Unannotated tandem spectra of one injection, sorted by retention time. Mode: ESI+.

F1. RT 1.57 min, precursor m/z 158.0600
m/z (Th);Rel. Int. %
158.062;100.00
125.004;21.42
106.975;26.78
100.861;11.16
99.019;30.81

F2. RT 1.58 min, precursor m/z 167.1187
m/z (Th);Rel. Int. %
167.118;100.00
162.011;24.26
92.058;25.90
84.953;17.27

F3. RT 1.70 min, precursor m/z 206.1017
m/z (Th);Rel. Int. %
206.105;100.00
189.117;5.18
116.051;7.10

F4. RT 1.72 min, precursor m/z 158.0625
m/z (Th);Rel. Int. %
158.061;100.00
125.006;22.05

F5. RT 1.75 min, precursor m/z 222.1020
m/z (Th);Rel. Int. %
222.099;100.00
206.162;30.47
180.077;26.66
180.006;15.71
177.053;19.52
172.115;45.24
143.978;9.52
136.938;25.24
101.019;18.09

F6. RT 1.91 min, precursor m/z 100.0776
m/z (Th);Rel. Int. %
100.074;100.00
83.088;27.78

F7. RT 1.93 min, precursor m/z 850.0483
m/z (Th);Rel. Int. %
850.041;34.79
808.983;20.83
808.000;100.00
807.813;4.71
675.977;14.47
675.891;4.38
583.964;4.88
563.969;8.68
563.941;7.10
543.968;6.20
521.097;5.29
521.018;4.63
504.947;5.21
480.713;4.79
452.949;7.44
431.943;5.04
327.980;7.93
321.873;4.38
319.931;10.66
319.842;5.29
318.933;4.46
299.930;6.53
268.922;6.12
257.945;4.46
237.949;4.63
227.925;7.77
175.987;7.44
108.043;7.28

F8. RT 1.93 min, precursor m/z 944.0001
m/z (Th);Rel. Int. %
931.936;26.58
930.538;21.52
810.799;41.78
748.269;39.23
733.657;20.26
703.696;50.63
683.982;39.23
669.160;59.51
629.887;74.70
578.904;60.77
506.968;49.37
468.775;100.00
419.096;55.71
219.122;43.03
115.052;20.26

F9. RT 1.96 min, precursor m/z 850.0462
m/z (Th);Rel. Int. %
850.050;45.07
810.060;3.42
809.012;22.05
808.939;3.14
808.006;100.00
807.784;3.63
807.707;4.68
676.970;6.14
675.976;12.07
655.993;10.33
583.970;3.98
566.937;3.21
563.989;5.23
563.952;4.75
543.949;7.12
461.996;3.63
391.927;3.77
354.920;3.42
347.947;3.21
328.978;3.42
308.957;4.82
299.934;3.91
234.966;3.77
227.928;5.58
225.929;3.77
175.988;3.56
164.960;3.98
155.993;4.82

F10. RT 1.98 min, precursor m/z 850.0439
m/z (Th);Rel. Int. %
850.049;46.14
822.986;4.52
810.014;4.19
809.966;3.78
809.015;19.90
808.856;4.28
808.000;100.00
675.973;17.52
655.977;6.17
563.972;6.09
543.980;8.06
500.965;3.70
492.037;4.52
451.912;4.28
443.145;5.59
431.941;6.00
430.965;4.44
358.940;3.54
338.928;4.19
337.951;6.25
299.941;5.18
289.923;4.28
258.955;3.62
248.932;5.67
245.913;3.62
236.956;7.15
211.152;3.87
167.944;4.69

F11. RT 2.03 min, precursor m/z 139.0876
m/z (Th);Rel. Int. %
139.089;100.00
121.077;23.44
95.041;6.09

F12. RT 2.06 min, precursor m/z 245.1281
m/z (Th);Rel. Int. %
245.130;100.00
221.059;4.41
218.966;8.83
217.128;6.05
203.035;39.21
191.179;9.64
181.106;5.88
159.112;8.50
157.066;9.80

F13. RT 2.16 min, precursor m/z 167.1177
m/z (Th);Rel. Int. %
167.115;100.00
162.013;23.69
143.996;12.85
130.861;7.63
120.970;10.44
104.047;22.49

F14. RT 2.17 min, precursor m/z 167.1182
m/z (Th);Rel. Int. %
167.122;100.00
162.003;15.72
152.048;18.10
139.118;11.57
109.096;4.75
108.043;17.81
102.961;15.14
84.960;13.95

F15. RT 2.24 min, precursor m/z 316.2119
m/z (Th);Rel. Int. %
316.213;100.00
257.104;12.09
215.015;10.33
179.984;10.58
102.075;14.61

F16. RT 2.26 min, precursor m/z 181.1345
m/z (Th);Rel. Int. %
181.132;100.00
177.985;13.67
165.060;23.93
163.117;16.24
163.050;30.35
153.145;38.89
83.091;19.23

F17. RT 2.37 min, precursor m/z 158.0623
m/z (Th);Rel. Int. %
158.058;100.00
135.949;17.33

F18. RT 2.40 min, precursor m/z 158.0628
m/z (Th);Rel. Int. %
158.061;100.00
140.817;6.37
130.054;13.70
124.986;12.74
111.079;15.60
103.052;11.46

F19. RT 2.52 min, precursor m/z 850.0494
m/z (Th);Rel. Int. %
850.058;25.20
809.011;15.32
808.003;100.00
807.919;24.58
807.841;3.59
676.983;5.46
675.979;13.83
563.963;9.72
548.981;3.59
543.965;4.71
522.961;3.81
471.967;3.66
451.957;4.26
441.989;3.88
431.946;8.29
380.196;3.66
363.284;4.78
341.896;5.91
340.918;4.63
329.982;5.38
320.925;5.16
299.925;7.85
267.104;3.44
248.916;4.41
246.917;4.33
245.957;4.93
227.927;3.81
193.981;4.03

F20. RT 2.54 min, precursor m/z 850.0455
m/z (Th);Rel. Int. %
850.047;34.11
809.005;14.97
808.002;100.00
807.872;5.60
765.965;5.35
695.992;5.35
677.976;4.85
675.972;7.69
675.768;4.60
655.949;9.03
583.976;6.35
563.955;14.79
544.974;5.77
475.938;5.69
439.983;8.45
360.966;4.85
332.983;7.61
323.043;4.43
319.940;5.69
276.963;4.93
266.926;4.77
248.914;7.28
248.867;5.02
233.122;5.02
228.917;8.70
227.920;5.02
224.939;4.43
222.993;5.35

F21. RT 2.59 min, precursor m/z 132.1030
m/z (Th);Rel. Int. %
132.104;100.00
86.799;4.19
86.096;29.83

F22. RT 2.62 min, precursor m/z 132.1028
m/z (Th);Rel. Int. %
132.105;100.00
86.087;13.38

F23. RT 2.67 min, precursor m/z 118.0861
m/z (Th);Rel. Int. %
118.124;17.41
118.088;100.00
118.067;19.43

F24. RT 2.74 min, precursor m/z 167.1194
m/z (Th);Rel. Int. %
167.121;100.00
162.008;30.88
151.104;7.65
125.979;16.21
105.037;11.62
84.958;5.81

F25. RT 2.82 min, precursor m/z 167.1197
m/z (Th);Rel. Int. %
167.116;100.00
165.017;15.19
162.007;10.44
151.120;14.25
144.003;21.52
125.985;18.36
120.979;16.14

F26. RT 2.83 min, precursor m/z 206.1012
m/z (Th);Rel. Int. %
206.102;100.00
197.127;20.07
188.117;20.79
172.116;12.90
164.082;12.19
121.016;24.01
95.086;15.77

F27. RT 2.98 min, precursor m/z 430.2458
m/z (Th);Rel. Int. %
430.251;100.00
414.379;25.32
413.362;12.34
411.366;23.71
409.039;15.91
395.313;5.19
392.983;10.71
391.130;10.39
369.326;12.99
343.007;16.88
317.284;9.74
315.316;23.71
281.029;17.21
235.108;16.55
233.125;10.06
216.128;52.29
216.079;12.66
214.171;6.49
183.149;16.55
157.108;17.86

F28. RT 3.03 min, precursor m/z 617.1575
m/z (Th);Rel. Int. %
601.144;10.25
491.306;2.89
487.055;5.12
432.079;8.69
415.927;4.23
413.061;8.91
413.006;9.13
412.064;100.00
411.069;50.10
411.023;6.23
410.061;25.17
356.051;7.35
350.977;8.91
341.232;9.58
296.162;2.67
240.954;3.79
229.036;9.36
208.016;10.91
173.123;12.92
172.120;14.92
116.051;7.13
103.052;18.71

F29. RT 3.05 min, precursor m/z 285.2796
m/z (Th);Rel. Int. %
285.283;100.00
283.263;11.90
251.143;14.88
229.204;10.12
169.120;13.39
165.071;15.17
151.158;20.84
139.081;11.31
125.131;17.86
124.108;8.63
115.135;22.62
111.118;17.55
109.107;14.28
101.076;6.85
85.101;19.04

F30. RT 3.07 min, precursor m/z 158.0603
m/z (Th);Rel. Int. %
158.062;100.00
130.064;23.46

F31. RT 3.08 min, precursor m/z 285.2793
m/z (Th);Rel. Int. %
251.253;32.63
248.246;62.11
245.071;46.31
233.194;42.09
215.209;82.10
187.153;37.89
167.144;42.09
145.064;74.72
133.980;53.69
111.070;77.87
103.076;100.00
99.109;33.67
89.059;64.19
85.098;80.01

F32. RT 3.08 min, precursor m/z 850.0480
m/z (Th);Rel. Int. %
850.046;51.22
809.012;13.40
807.999;100.00
807.768;4.32
695.969;4.76
675.985;9.96
655.981;5.20
635.954;5.57
564.972;6.52
563.979;10.11
551.438;3.74
543.961;4.54
541.934;4.10
523.961;6.23
465.024;3.74
452.958;4.25
452.913;5.86
451.956;5.79
439.987;5.13
335.943;4.10
319.937;3.74
303.163;3.74
279.948;4.03
248.915;5.86
245.936;5.20
234.125;3.81
228.918;6.08
228.048;3.88

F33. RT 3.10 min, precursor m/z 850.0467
m/z (Th);Rel. Int. %
850.053;29.42
809.984;5.77
809.014;24.01
808.001;100.00
676.894;3.88
675.982;19.98
675.876;3.95
655.985;9.34
543.958;6.38
470.096;4.03
463.048;3.72
451.957;9.58
449.954;4.18
411.937;4.41
360.935;7.75
359.938;5.77
359.806;3.95
324.887;4.79
322.925;5.01
320.922;3.88
299.929;3.80
298.914;3.72
283.076;3.80
247.931;5.17
246.921;5.09
236.966;4.79
227.040;3.88
154.997;4.94

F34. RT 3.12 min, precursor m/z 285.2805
m/z (Th);Rel. Int. %
283.299;31.28
269.209;100.00
259.181;36.64
249.155;25.19
243.043;24.42
229.148;54.96
222.952;42.74
221.191;40.44
213.192;38.94
211.149;39.68
207.210;29.01
207.053;58.77
187.159;35.88
149.139;70.96
149.125;56.49
137.131;47.33
101.059;31.28
99.108;9.92

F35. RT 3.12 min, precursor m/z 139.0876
m/z (Th);Rel. Int. %
139.087;100.00
121.077;16.88

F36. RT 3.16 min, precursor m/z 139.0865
m/z (Th);Rel. Int. %
139.088;100.00
121.076;10.86
121.032;11.01
97.996;11.77
95.052;8.45
92.053;10.86

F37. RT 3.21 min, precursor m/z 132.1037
m/z (Th);Rel. Int. %
132.104;100.00
116.107;14.43
86.096;34.57

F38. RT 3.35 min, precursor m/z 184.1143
m/z (Th);Rel. Int. %
184.115;100.00
174.131;7.31
168.100;30.35
167.102;14.61
165.106;46.63
163.112;19.10
162.095;29.79
161.098;10.11
161.066;28.66
159.971;73.58
155.155;31.47
143.083;21.91
131.973;7.87
121.063;21.35
109.075;34.84
90.944;25.85

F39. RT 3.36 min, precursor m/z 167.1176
m/z (Th);Rel. Int. %
167.118;100.00
162.012;16.08
149.096;10.02
143.994;10.02
143.978;7.73
125.954;14.61
113.057;13.78
98.081;12.94
91.053;11.69
84.956;10.02

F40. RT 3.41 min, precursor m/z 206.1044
m/z (Th);Rel. Int. %
161.993;82.60
151.054;100.00

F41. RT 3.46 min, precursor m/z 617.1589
m/z (Th);Rel. Int. %
583.282;2.91
582.115;7.26
528.943;12.59
528.227;4.84
519.169;8.23
505.095;4.60
490.311;11.14
485.944;6.29
419.266;12.35
414.321;7.99
414.039;7.26
413.685;5.08
413.057;19.13
412.068;100.00
411.356;4.84
411.073;26.64
410.068;16.22
409.992;13.07
335.113;13.07
327.123;8.72
271.119;11.14
267.096;11.14
253.074;3.15
241.930;10.41
240.962;7.51
194.834;9.20
173.120;9.69
172.115;45.29

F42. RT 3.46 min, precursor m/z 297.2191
m/z (Th);Rel. Int. %
279.223;11.80
261.156;11.80
260.992;6.74
258.253;11.80
257.249;100.00
257.203;18.82
241.160;32.03
241.125;19.10
240.239;21.91
239.239;14.89
239.217;15.73
217.112;14.05
199.113;8.71
177.120;19.95
171.075;13.49
130.163;14.05
118.087;23.88
109.107;12.93

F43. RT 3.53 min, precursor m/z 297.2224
m/z (Th);Rel. Int. %
297.220;26.61
262.099;12.95
260.211;21.95
258.255;31.67
258.230;15.83
257.246;100.00
252.852;19.42
241.150;24.46
239.230;41.02
237.890;11.15
237.170;13.31
229.042;12.23
221.242;20.86
211.131;5.40
201.152;23.02
172.094;12.59
163.148;17.98
139.142;7.92
121.003;16.55
109.100;26.61
107.089;18.70
96.080;18.70

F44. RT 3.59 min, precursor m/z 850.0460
m/z (Th);Rel. Int. %
850.049;32.45
809.011;15.60
808.967;5.83
808.000;100.00
696.019;5.03
693.962;3.79
675.980;13.77
675.892;4.52
655.959;4.23
653.898;4.08
583.969;4.23
550.476;4.08
493.986;7.14
482.980;4.45
471.968;4.45
451.947;4.37
359.924;4.23
320.916;4.01
309.982;3.57
271.140;4.37
257.928;4.74
248.918;3.86
247.938;6.12
245.938;8.09
237.951;5.03
236.967;6.49
233.065;3.86
212.912;4.01

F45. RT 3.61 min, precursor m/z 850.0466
m/z (Th);Rel. Int. %
850.054;28.03
809.006;16.85
808.948;6.26
808.007;100.00
807.907;11.18
807.245;4.10
675.979;11.77
655.960;4.84
563.970;6.34
543.962;3.95
541.949;4.03
523.010;5.07
497.937;4.10
461.999;3.73
395.917;3.95
388.957;3.58
385.916;3.95
357.970;4.10
348.977;4.03
344.953;3.73
340.904;4.77
319.933;4.03
313.170;3.80
288.003;4.54
276.974;4.32
254.077;4.10
246.917;4.17
245.899;5.07

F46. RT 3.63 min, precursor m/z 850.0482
m/z (Th);Rel. Int. %
850.042;45.78
814.269;5.17
809.011;24.68
808.002;100.00
807.918;19.20
807.869;12.44
695.974;6.07
675.977;12.04
635.972;11.24
584.025;6.47
543.989;9.75
503.867;6.17
480.011;6.87
469.972;5.47
413.378;6.47
385.005;5.08
366.967;5.97
346.798;5.87
319.932;6.17
318.939;5.87
317.939;8.86
307.959;5.17
254.968;5.97
232.923;7.36
228.916;18.51
227.920;6.47
170.947;7.86
161.034;8.65

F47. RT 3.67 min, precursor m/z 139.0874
m/z (Th);Rel. Int. %
139.089;100.00
121.073;22.22
109.070;8.59

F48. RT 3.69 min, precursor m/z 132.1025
m/z (Th);Rel. Int. %
132.099;100.00
122.021;20.91
86.098;24.18

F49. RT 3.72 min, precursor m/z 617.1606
m/z (Th);Rel. Int. %
584.107;11.02
544.971;11.56
472.945;12.37
453.120;17.74
426.690;5.38
423.031;8.87
414.068;22.05
413.033;8.06
412.067;100.00
412.000;10.22
411.062;69.87
410.063;84.67
409.991;9.95
408.002;13.44
382.025;13.98
332.944;9.95
295.158;10.22
292.069;9.95
279.161;9.68
258.037;10.22
247.935;10.49
245.027;8.06
233.064;13.17
189.004;22.85
173.123;13.71
172.114;31.45

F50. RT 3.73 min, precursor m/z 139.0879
m/z (Th);Rel. Int. %
139.089;100.00
122.066;7.77
122.025;6.45
109.075;23.30

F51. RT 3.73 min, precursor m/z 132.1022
m/z (Th);Rel. Int. %
132.104;100.00
86.097;4.52

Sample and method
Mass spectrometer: maXis
Study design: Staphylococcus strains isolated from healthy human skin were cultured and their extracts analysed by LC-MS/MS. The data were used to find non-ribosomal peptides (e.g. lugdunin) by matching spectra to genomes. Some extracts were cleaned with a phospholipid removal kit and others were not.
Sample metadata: run type: blank
Project: Staphylococcus healthy skin isolates
